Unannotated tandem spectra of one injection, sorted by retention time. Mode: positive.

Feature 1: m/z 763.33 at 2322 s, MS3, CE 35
274.178  14 / 443.241  6 / 480.322  7 / 497.762  10
556.117  4 / 591.311  21 / 610.454  5 / 628.212  9
641.379  100 / 659.171  13 / 718.815  24 / 723.242  90
740.606  12

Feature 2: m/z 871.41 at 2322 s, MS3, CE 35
242.932  21 / 399.278  31 / 428.146  16 / 445.167  13
594.638  16 / 783.670  22 / 788.978  100 / 806.431  30
821.675  24 / 836.980  21 / 854.752  24 / 856.529  6
857.447  52

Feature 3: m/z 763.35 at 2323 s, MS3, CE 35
232.217  37 / 556.176  39 / 592.801  33 / 644.172  21
646.786  13 / 659.703  23 / 663.543  19 / 709.226  77
719.926  43 / 722.621  100 / 724.129  44 / 740.266  13
750.150  13 / 751.234  79

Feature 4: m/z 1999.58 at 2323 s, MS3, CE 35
1896.822  20 / 1901.779  9 / 1920.349  100 / 1938.066  9
1953.010  14 / 1957.927  12 / 1959.076  10 / 1964.872  8
1971.340  22 / 1979.108  10 / 1982.750  84 / 1983.397  8
1986.285  11 / 1991.025  84

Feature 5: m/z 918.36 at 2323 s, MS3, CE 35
434.752  25 / 480.454  16 / 658.659  29 / 807.918  54
886.888  100

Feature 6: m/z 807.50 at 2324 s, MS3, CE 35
246.682  76 / 403.239  27 / 499.299  9 / 516.422  32
724.479  100 / 761.245  22 / 780.645  84

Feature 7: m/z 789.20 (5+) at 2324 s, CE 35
760.056  34 / 763.371  94 / 770.108  36 / 773.780  49
778.560  27 / 806.216  23 / 839.053  43 / 871.467  70
903.654  25 / 919.421  100 / 928.161  33 / 953.935  27
1923.655  36 / 1957.020  37

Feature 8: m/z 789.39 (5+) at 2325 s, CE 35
760.469  19 / 763.488  56 / 773.514  31 / 778.410  19
839.041  23 / 871.435  53 / 899.306  16 / 903.492  42
919.521  52 / 928.253  22 / 1925.421  100 / 1946.978  22
1971.042  27 / 1977.524  18

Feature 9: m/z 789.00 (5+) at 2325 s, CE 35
760.082  47 / 763.432  100 / 773.514  69 / 806.226  40
839.015  56 / 871.424  44 / 903.321  91 / 919.389  67
953.927  36 / 964.375  35 / 1949.836  54 / 1967.706  39
1989.234  60 / 1998.887  91

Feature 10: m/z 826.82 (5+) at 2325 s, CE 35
770.687  23 / 801.128  28 / 807.432  51 / 815.963  14
886.334  40 / 918.576  52 / 950.553  34 / 1915.426  70
1945.916  29 / 1960.259  22 / 1989.349  23 / 1995.259  15
1998.397  20 / 1999.815  100

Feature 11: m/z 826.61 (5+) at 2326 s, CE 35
769.065  13 / 770.502  17 / 800.914  30 / 807.445  36
853.361  17 / 886.025  16 / 918.395  15 / 950.511  18
1000.924  9 / 1958.571  27 / 1979.928  100 / 1996.065  10
1996.930  11 / 1999.395  10

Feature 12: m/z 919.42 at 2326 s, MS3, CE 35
371.727  5 / 424.368  12 / 490.481  10 / 553.345  71
684.342  30 / 738.704  15 / 755.281  83 / 763.166  47
777.646  100 / 825.323  64 / 886.953  56 / 895.503  64
904.363  60 / 905.172  62

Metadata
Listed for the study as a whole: food metagenome, blank sample
Instrument: LTQ-FT (Thermo Fisher Scientific)
Run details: food: Pork sausage Vienna; organism: food metagenome
Dataset: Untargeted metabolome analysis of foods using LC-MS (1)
